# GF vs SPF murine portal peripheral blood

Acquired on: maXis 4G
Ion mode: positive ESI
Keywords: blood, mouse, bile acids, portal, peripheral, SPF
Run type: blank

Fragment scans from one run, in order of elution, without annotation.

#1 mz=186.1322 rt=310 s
163.1165 100
181.1252 22
145.1054 20
75.0274 18
127.0949 17
186.1286 17
128.9495 9
164.1202 8
159.0121 7
89.0427 7
93.0396 7
128.0949 6
182.1307 6
163.0001 5

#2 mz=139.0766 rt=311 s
139.0768 100
112.0260 21
124.0512 21
123.9833 13
133.9803 11
131.9525 10
80.9462 5

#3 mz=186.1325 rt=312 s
163.1169 100
145.1073 37
181.1246 25
186.1304 15
164.1184 12
127.0966 12
75.0275 10
163.9424 7
99.0644 5
184.0641 5
145.9308 5
146.1074 4
79.0232 4
89.0439 4

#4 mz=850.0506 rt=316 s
808.0021 100
809.0015 25
245.9348 14
850.0428 13
409.9362 9
675.9987 9
422.8337 8
175.9889 8
270.9249 7
572.2607 7
315.9539 6
518.2185 6
655.9863 6
180.9754 6

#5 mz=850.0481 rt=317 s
808.0002 100
809.0002 20
850.0480 15
299.9261 11
175.9895 7
227.9286 7
320.9260 7
247.9371 7
245.9392 6
231.9209 5
725.8429 5
529.8719 5
675.9734 5
431.9608 5

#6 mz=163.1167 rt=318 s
119.0481 100
146.0644 76
128.0540 56
135.0513 53
151.0699 45
160.0685 44
76.9254 37
110.0361 35
114.9575 35
116.9996 34
132.9644 34
145.1053 34
93.0368 33
116.9667 33

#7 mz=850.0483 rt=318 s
808.0038 100
809.0212 20
675.9798 15
563.9705 12
245.9352 10
175.9895 9
317.9319 8
850.0426 7
266.9249 6
287.0276 6
569.9222 6
246.9248 6
227.9399 6
595.5373 5

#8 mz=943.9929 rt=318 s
943.9926 100
377.9968 17
349.2554 16
459.9615 16
170.9986 14
214.8774 14
329.9553 14
348.8795 14
518.5068 14
515.8884 13
397.1942 13
845.7537 13
489.8846 12
257.9504 12

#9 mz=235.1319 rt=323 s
235.1338 100
160.0638 10
213.9360 9
95.0533 9
99.9871 9
140.0362 9
112.9926 8
197.0894 8
221.9586 8
194.8163 7
133.9073 7
194.1251 7
193.9956 7
177.0195 6

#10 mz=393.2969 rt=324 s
393.2987 100
299.0091 15
164.9914 14
344.9824 14
149.0221 13
292.0061 12
342.3846 12
120.0808 12
308.0132 12
159.0827 11
234.8949 11
258.1148 11
315.9121 11
275.9068 11

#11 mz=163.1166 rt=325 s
149.0678 100
128.0514 82
160.0706 79
140.0656 66
116.9689 42
139.0393 34
156.0012 33
84.9593 33
95.0090 27
151.0692 24
75.0261 23
151.8638 22
117.0689 21
119.9347 21

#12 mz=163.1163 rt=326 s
137.0576 100
149.0646 95
140.0608 45
145.0669 30
151.0653 28
142.0608 27
114.0288 22
127.1006 21
153.0508 20
116.9690 20
139.0162 19
160.0713 19
146.0611 18
115.9585 17

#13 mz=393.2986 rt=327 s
393.2964 100
336.8882 13
369.1883 12
224.9586 11
229.0302 11
236.9874 11
255.0026 10
278.9608 10
357.1266 10
233.0524 10
242.9571 10
184.9919 10
304.9870 10
195.9843 9

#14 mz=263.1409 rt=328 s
200.1001 100
138.9887 55
156.9948 38
200.0723 37
116.0058 26
226.9964 23
196.9626 22
219.0962 20
109.1040 20
125.0224 20
194.9574 20
230.9398 20
238.9857 19
173.9714 19

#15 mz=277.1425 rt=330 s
277.1422 100
139.0037 11
271.1177 10
245.0073 10
141.0448 9
232.0278 9
199.1153 8
218.0224 7
166.9743 7
205.0391 7
241.1889 7
157.0890 7
182.1156 7
214.0532 7

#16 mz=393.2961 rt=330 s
229.0868 100
329.0993 100
149.0277 89
263.1388 73
263.0592 69
180.9730 68
217.9415 68
256.0642 65
272.9805 61
316.9171 61
366.8626 61
269.9284 60
292.9884 60
140.0152 58

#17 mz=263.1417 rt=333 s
200.1007 100
241.1020 38
173.0025 35
138.9847 32
209.1056 28
192.7702 21
113.0035 19
154.0740 16
177.0887 15
192.0415 15
176.9402 15
187.0320 15
188.0559 15
77.0009 14

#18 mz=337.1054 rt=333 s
337.1056 100
131.0011 10
175.9844 8
212.0018 8
237.1125 8
276.0384 7
147.0001 7
291.0473 7
160.9713 7
187.0264 7
301.9909 7
192.8873 6
228.9296 6
335.1869 6

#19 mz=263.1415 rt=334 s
200.1007 100
209.1088 61
178.9456 25
156.9986 24
241.0572 22
172.9934 22
89.9883 19
116.9853 18
139.0354 17
167.9551 17
159.0268 16
258.9898 16
128.9882 16
199.0372 15

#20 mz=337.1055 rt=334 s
337.1059 100
219.0713 16
228.1039 11
273.8979 11
292.9167 11
283.0813 11
186.9885 10
202.9662 10
123.0460 9
189.0483 9
209.9729 9
335.1736 9
308.9271 9
312.8703 9

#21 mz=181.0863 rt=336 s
181.0840 100
139.9242 50
141.9603 44
97.9698 42
159.9706 41
123.0859 29
135.0791 26
167.0578 25
83.0885 23
138.0689 23
123.0443 22
163.0765 20
118.0193 19
178.9906 19

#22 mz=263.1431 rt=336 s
200.0988 100
138.9890 32
131.0034 25
157.0000 21
165.0077 21
128.9927 21
139.0119 20
79.0241 18
132.0536 18
158.0521 18
139.0429 17
191.0952 17
116.9528 17
154.9430 17

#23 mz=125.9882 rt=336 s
84.9610 100
102.9693 25
120.9833 23
110.9747 20
99.0059 18
111.0395 17
85.9663 11
107.0871 9
117.9573 9
115.9416 8
92.9439 7

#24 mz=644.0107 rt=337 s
644.0153 100
505.0412 21
293.9942 20
295.1969 20
417.9261 19
520.5517 19
159.0553 18
326.3687 18
323.2236 17
265.8953 16
555.2582 16
386.8610 16
542.5233 16
137.0990 15

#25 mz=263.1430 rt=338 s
200.1005 100
101.0616 24
116.9490 24
154.9826 17
211.9616 17
166.9454 15
173.0603 15
245.0353 15
167.0540 15
252.9532 14
191.0959 13
172.9917 13
209.0350 13
149.0576 13

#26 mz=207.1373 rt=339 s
207.1367 100
149.0116 19
125.9865 16
100.9918 11
184.9886 11
191.1055 10
84.9610 10
112.0845 10
143.9992 8
131.0147 7
86.9767 7
176.0991 7
80.9486 7
173.1494 7

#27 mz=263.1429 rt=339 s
200.1014 100
263.1429 14
241.1006 14
94.0012 11
184.0412 11
131.0043 10
167.0584 10
145.0157 9
157.0070 9
172.0175 9
196.0258 9
166.9455 8
158.0543 8
120.9794 7

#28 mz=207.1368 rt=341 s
207.1372 100
184.9910 38
84.9598 20
125.9905 17
171.1022 13
102.9728 12
165.9918 11
140.9906 10
131.0002 10
205.1225 9
184.9331 8
100.9993 8
163.1211 7
126.9842 7

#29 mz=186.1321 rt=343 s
163.1165 100
145.1042 41
181.1265 40
186.1355 20
127.0941 17
75.0266 14
164.1207 8
123.1184 7
182.1299 6
167.1455 6
143.9243 5
109.1029 5
145.9324 5
167.1078 4

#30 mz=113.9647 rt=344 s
113.9668 100
91.0020 52
100.0090 30
90.9492 27
101.0064 16
87.9949 16
103.9493 13
104.0116 12
101.9414 11
108.9587 11
103.0098 10
91.9948 10

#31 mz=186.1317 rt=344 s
163.1176 100
181.1263 42
127.0954 41
144.9934 39
145.1064 37
75.0274 27
163.0079 19
140.9991 18
143.9242 18
95.0869 16
169.1505 15
168.1471 14
123.9762 13
109.0682 12

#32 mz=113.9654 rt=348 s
113.9660 100
91.0034 66
100.9441 42
90.9488 32
93.0195 17
81.9979 16
92.0014 12
101.0040 12
87.0650 11
83.0625 9

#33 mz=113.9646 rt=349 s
91.0034 100
113.9626 48
100.0066 43
90.9471 33
100.9451 21
110.0173 21
101.0070 17
92.0019 16
81.9967 14
108.9577 9
83.0583 5

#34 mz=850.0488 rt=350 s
807.9939 100
809.0102 26
850.0536 17
563.9633 8
676.0005 8
340.9320 7
246.9213 7
425.4591 7
797.0226 7
233.9838 6
683.7960 6
344.9355 6
573.9406 6
455.9890 6

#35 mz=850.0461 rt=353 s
808.0050 100
809.0010 30
850.0444 20
227.9305 10
563.9720 10
265.0942 7
335.9388 6
437.1059 6
675.9786 6
452.9536 6
652.7683 6
655.9716 6
675.9242 6
281.1358 5

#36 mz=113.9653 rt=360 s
91.0023 100
90.9493 49
113.9657 30
100.9456 25
92.0020 19
86.9953 18
100.0081 17
101.0046 16
81.9959 15
108.9670 9
108.0053 9

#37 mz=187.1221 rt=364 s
187.1218 100
163.1195 49
84.9612 34
163.9412 24
157.0757 19
101.9906 17
125.9602 17
168.1024 17
146.1117 16
146.9944 15
181.1295 15
123.9417 15
144.9951 14
145.9289 14

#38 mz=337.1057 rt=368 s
337.1065 100
220.1280 14
320.9386 14
313.0761 13
138.0006 12
335.1870 12
149.0132 12
207.0088 11
314.9719 11
296.0156 11
191.0226 10
252.8828 10
281.0338 10
296.8509 10

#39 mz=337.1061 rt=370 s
337.1052 100
166.9846 28
261.0923 16
264.0201 15
196.9888 15
174.9355 14
199.0306 14
275.1520 13
280.9570 13
215.1187 13
246.8786 12
141.9229 12
204.1122 12
114.9511 11

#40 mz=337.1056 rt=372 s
337.1034 100
266.1299 19
212.0289 15
295.8838 13
251.0811 12
327.0321 12
147.0426 12
201.0232 12
310.9000 12
289.0611 11
215.1257 11
307.9885 11
324.8890 11
214.9399 10

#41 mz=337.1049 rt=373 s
337.1006 100
275.0764 11
150.0214 10
319.0417 10
277.1407 10
149.0124 9
272.9024 9
274.9812 9
289.1329 8
181.0836 8
97.0669 8
265.0728 8
231.0487 7
214.8379 6

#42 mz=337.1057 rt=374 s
337.1090 100
166.9767 28
178.9948 24
276.8930 22
248.0103 21
156.9915 20
279.0954 20
290.9523 20
299.1547 19
191.0640 17
126.9719 17
184.9841 17
248.8368 17
325.3889 17

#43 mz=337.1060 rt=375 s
219.0694 100
247.0464 88
297.0963 87
288.9453 84
285.1006 59
185.0057 58
244.8670 58
261.0799 58
186.0309 56
273.0485 56
84.9636 52
117.9572 52
177.0172 52
117.0661 49

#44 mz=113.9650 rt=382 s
100.0081 100
90.9494 57
91.0034 43
92.0023 40
113.9644 31
100.9446 31
86.9973 26
81.9955 18
99.0083 18
97.0497 17
84.9578 16
103.9458 13
107.9425 13
81.9513 9

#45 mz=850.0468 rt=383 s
808.0026 100
809.0107 14
675.9879 14
810.0118 8
746.7261 7
413.1971 7
332.9979 6
677.0062 6
758.7513 6
391.9323 6
593.9608 6
730.4625 6
227.9406 6
270.9372 6

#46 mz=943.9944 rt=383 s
943.9910 100
637.9534 18
726.8424 18
162.9372 17
162.9718 16
591.4077 15
100.0471 15
331.9372 15
350.9927 14
665.4074 14
718.5316 14
902.9779 14
216.9684 14
477.0031 14

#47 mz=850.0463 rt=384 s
808.0039 100
850.0515 25
808.9996 24
543.9501 7
195.1035 7
299.9236 7
655.9783 6
371.3604 6
177.9828 6
433.8210 5
462.2925 5
495.0169 5
632.5162 5
675.9711 5

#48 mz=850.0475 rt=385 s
808.0035 100
850.0350 19
809.0313 17
675.9913 14
247.9366 11
543.9647 9
646.0998 8
135.9798 7
381.0897 7
473.4059 7
268.0363 6
721.3940 6
458.9536 6
329.9662 6

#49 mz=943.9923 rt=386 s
943.9976 100
720.5441 21
428.9237 18
476.9868 16
818.5397 15
488.8550 15
444.5295 15
451.9052 15
359.1787 14
133.0892 14
294.9553 14
740.0540 14
856.1870 14
183.1030 14

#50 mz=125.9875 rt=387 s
84.9613 100
102.9709 10
102.9515 7
84.9245 6
100.9912 5

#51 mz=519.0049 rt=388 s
498.4888 100
507.4873 88
498.9944 28
202.9129 21
139.0046 20
319.9236 19
439.8086 19
170.9754 18
435.8295 18
462.2982 18
466.8174 18
498.2887 18
177.9650 17
376.8832 17

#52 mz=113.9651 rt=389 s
113.9658 100
91.0020 28
100.0072 27
90.9501 16
99.0060 16
98.0059 14
81.9963 12
82.9939 12
91.9954 12
80.0430 10
82.9295 6

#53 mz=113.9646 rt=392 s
113.9641 100
99.0237 35
100.9454 35
90.9517 31
91.0022 30
81.9976 29
100.0074 27
108.9575 22
92.0007 19
111.0174 18
103.9384 16
99.0598 14
101.0060 13
89.9413 7

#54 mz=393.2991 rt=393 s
393.2953 100
131.0085 18
347.1782 14
367.0679 14
225.9008 14
345.2326 13
156.0328 13
295.8728 13
363.1195 13
329.1937 12
375.1199 12
308.9681 12
297.1809 11
374.9672 11

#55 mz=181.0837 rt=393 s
181.0852 100
159.9742 34
124.0462 29
123.0424 17
157.0079 16
148.0515 16
139.9266 15
138.0676 14
134.9449 12
131.0020 11
150.9561 11
160.0701 10
163.0743 10
141.0513 9

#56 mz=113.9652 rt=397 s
113.9644 100
91.0049 55
100.0090 44
90.9498 34
92.0023 34
102.0247 20
82.9835 19
80.9319 15
102.0126 15
100.9445 12
97.0275 12
97.9996 11
89.9342 7

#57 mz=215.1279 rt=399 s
105.0588 100
206.9416 28
150.0751 22
167.9555 22
172.9561 20
131.9337 19
215.1276 18
186.9334 16
112.0392 16
155.1058 16
204.0325 16
120.0575 15
149.9421 15
157.0433 15

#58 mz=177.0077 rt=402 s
131.0032 100
177.0074 37
160.1062 14
112.9937 13
152.9673 12
159.0811 12
116.9938 11
159.0124 11
123.0831 11
148.9836 11
122.0158 9
141.0217 9
167.0233 8
153.0041 8

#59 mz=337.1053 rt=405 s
337.1021 100
181.0853 22
133.9635 21
303.0201 20
316.1531 20
176.9776 19
179.9926 17
240.9011 17
205.0470 16
205.0897 16
242.7854 16
335.1618 16
243.0206 16
296.8944 16

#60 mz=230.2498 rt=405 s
230.2517 100
84.9609 13
157.0176 12
137.1374 9
188.9660 8
85.0644 7
149.0608 7
156.9787 7
168.9759 7
120.9975 6
157.0508 6
193.9871 6
140.9395 6
137.0220 6

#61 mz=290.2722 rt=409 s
290.2684 100
242.2495 25
227.1056 16
272.2610 14
85.0273 14
152.9980 14
244.0236 13
165.1195 12
247.0616 12
205.0452 11
151.9672 11
88.0765 11
177.1650 11
191.0357 11

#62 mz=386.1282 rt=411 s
229.1098 100
386.1339 88
230.1177 26
215.0901 16
231.1299 12
287.1314 11
316.8839 11
141.0530 11
205.9808 10
300.8595 10
147.0627 10
147.1169 9
372.1784 9
162.1073 9

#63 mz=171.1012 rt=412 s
171.1022 100
131.9279 15
96.9375 14
122.0229 13
111.0770 13
155.9673 13
125.0970 12
104.0073 11
112.9805 11
154.9951 11
84.9607 11
90.9067 10
153.1008 10
161.0230 10

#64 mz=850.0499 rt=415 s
807.9976 100
808.9977 15
850.0525 12
675.9967 11
245.9380 7
299.9290 6
185.9514 6
339.9460 5
417.9412 5
525.9587 5
439.8784 4
655.9633 4
267.9981 4
140.0725 4

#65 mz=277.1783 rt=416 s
277.1810 100
254.0060 16
234.9803 13
176.9734 12
180.0930 11
152.0315 11
206.0218 11
188.9657 10
237.0687 10
213.9246 10
137.1335 10
134.9938 9
156.9814 9
178.9998 9

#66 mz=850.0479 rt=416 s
807.9982 100
809.0075 17
675.9803 17
227.9256 16
810.0066 13
850.0484 10
292.0982 8
684.6444 7
442.8096 7
111.0786 7
384.9763 6
245.9326 6
692.8641 6
348.1414 6

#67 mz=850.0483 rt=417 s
808.0027 100
808.9977 21
850.0455 18
245.9360 11
675.9811 11
236.9620 9
246.9238 9
337.9519 8
315.9406 7
539.7974 6
718.0269 6
176.8801 6
228.9119 6
300.9324 6

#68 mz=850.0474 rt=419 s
808.0052 100
675.9698 16
850.0471 14
808.9949 11
175.9878 9
188.9586 8
319.9334 7
543.9543 7
228.9084 7
245.9429 7
178.8930 6
299.9291 6
129.1053 5
207.0653 5

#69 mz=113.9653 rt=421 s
113.9653 100
91.0044 18
100.0085 14
108.9580 11
109.0330 8
109.0114 7
99.0338 6
90.9484 6
108.0106 6
91.9957 6
100.9451 5

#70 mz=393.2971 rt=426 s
393.2966 100
254.1853 9
353.2807 8
179.0079 7
247.9924 7
193.0408 7
344.9903 7
384.4336 7
132.8906 6
368.8540 6
154.9420 6
170.9077 6
337.0611 6
372.9685 6

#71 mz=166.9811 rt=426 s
84.9608 100
125.9858 30
143.9977 20
102.9722 14
131.0039 11
124.0930 10
153.0851 9
163.0295 7
108.9606 7
126.0537 6
146.9944 6
109.0643 6
120.9138 6
123.0796 6

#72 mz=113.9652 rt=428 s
113.9655 100
91.0035 63
100.0088 37
103.0107 27
90.9493 26
82.9954 17
91.0800 14
92.9998 10
81.9969 8
109.0092 8
97.9885 8
92.0001 7
81.9377 6
103.9494 5

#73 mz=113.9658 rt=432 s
91.0024 100
113.9644 94
92.0015 28
81.9968 26
100.0100 21
88.0208 18
95.0500 14
85.9524 12
95.0113 11
100.9445 10
90.9418 9
89.9414 7

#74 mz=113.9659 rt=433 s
91.0018 100
113.9642 92
92.0004 64
97.0686 25
74.9764 23
108.9568 13
98.0317 5

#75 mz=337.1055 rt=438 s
337.1072 100
321.2548 18
158.0613 18
272.9912 18
298.2455 17
217.1240 17
249.1028 16
303.0057 16
275.1714 16
243.0524 15
248.0729 15
233.0312 13
279.0391 13
293.1786 13

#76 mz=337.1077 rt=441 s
337.1051 100
149.0627 24
101.0572 15
209.0874 14
237.0344 13
277.2117 12
109.0654 11
141.0588 11
180.9394 11
268.9756 11
314.8542 11
293.0929 10
121.0680 10
118.9442 9

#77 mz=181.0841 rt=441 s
181.0858 100
141.9628 43
159.9717 30
113.9641 27
178.9692 18
115.0259 17
126.0416 16
114.9484 15
134.9447 14
138.0818 14
141.9278 14
157.9755 14
120.0531 12
122.0601 12

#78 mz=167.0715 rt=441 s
84.9619 100
143.9978 35
125.9876 30
95.0515 19
149.0150 17
149.0590 14
112.9969 11
162.0086 9
131.0082 8
97.9943 8
102.9729 7
151.0119 7
148.9937 7
115.9589 7

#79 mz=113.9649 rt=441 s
113.9662 100
92.0020 45
91.0023 36
100.0090 13
101.0070 12
82.9966 10
102.9720 9
100.9470 9
105.9529 8
109.9416 8

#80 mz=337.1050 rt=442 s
337.1042 100
335.3087 26
276.8819 24
263.9278 21
186.0563 20
229.9594 20
301.1862 18
186.9924 17
312.9664 17
208.8827 17
221.0355 15
258.9341 15
247.9427 15
282.2776 14

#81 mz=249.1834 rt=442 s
249.1857 100
204.0648 19
125.0859 17
80.9502 17
238.9366 17
212.9310 16
131.0033 15
178.9989 15
239.9759 15
123.1088 14
193.0828 14
199.1245 13
201.8667 12
209.0757 12

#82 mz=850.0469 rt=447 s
808.0014 100
437.1953 54
808.9999 17
850.0465 17
563.9611 12
254.9737 7
438.2066 7
227.9275 6
675.9852 6
415.2067 6
808.4574 5
245.9344 5
439.2008 5
167.9343 5

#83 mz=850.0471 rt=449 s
808.0002 100
850.0588 27
225.9304 12
204.9087 9
809.0178 9
248.9099 7
245.9409 6
532.0944 6
631.0090 6
755.0032 6
227.9249 6
675.9836 6
712.7698 6
80.9524 6

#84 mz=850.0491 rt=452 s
808.0022 100
850.0435 16
245.9404 15
675.9827 13
809.0160 12
299.9267 10
230.9237 7
236.9559 7
165.9450 7
634.9983 7
731.9766 7
563.9851 6
668.4789 6
153.0558 5

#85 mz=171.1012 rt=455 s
171.0985 100
131.9293 29
83.0107 19
107.0887 14
108.9161 14
149.9434 13
109.9586 12
100.9746 10
125.0969 8
147.9436 6
112.0851 5

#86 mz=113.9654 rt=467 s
113.9662 100
100.0048 37
97.0312 26
91.0067 20
100.0292 20
98.9870 19
82.9961 18
75.0304 18
108.9549 16
90.9501 15
96.0474 14
103.9416 13
90.9330 8

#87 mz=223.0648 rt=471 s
115.0373 100
191.0034 75
200.9755 63
194.1089 47
223.0645 47
163.0737 44
139.9324 42
207.0326 38
207.2126 32
131.0088 30
198.9773 28
158.9990 27
163.0246 27
157.9380 24

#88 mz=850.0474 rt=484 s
807.9996 100
850.0485 12
808.9968 11
296.9834 5
675.9726 5
175.9866 5
635.9661 5
212.9160 5
171.0412 4
810.0242 4
498.8821 4
151.0205 4
267.0014 4
656.9944 4

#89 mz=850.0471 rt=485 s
808.0001 100
809.0151 21
675.9799 18
850.0402 14
431.9463 7
563.2924 6
228.9100 6
247.0027 6
248.9200 5
304.9218 5
172.9897 5
694.0237 5
315.9679 5
424.0679 5

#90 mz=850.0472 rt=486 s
808.0007 100
809.0091 21
675.9855 13
227.9251 9
850.0402 8
246.9232 7
245.9448 6
299.9348 6
429.9614 5
435.2330 5
302.1183 5
483.9233 4
171.0147 4
249.8990 4

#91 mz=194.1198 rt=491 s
194.1180 100
153.9511 26
188.9949 17
125.0322 15
109.9607 12
135.0036 12
171.9372 12
107.9637 11
164.9822 9
169.9637 8
134.9592 5
130.9967 5
177.1118 5
192.0346 5
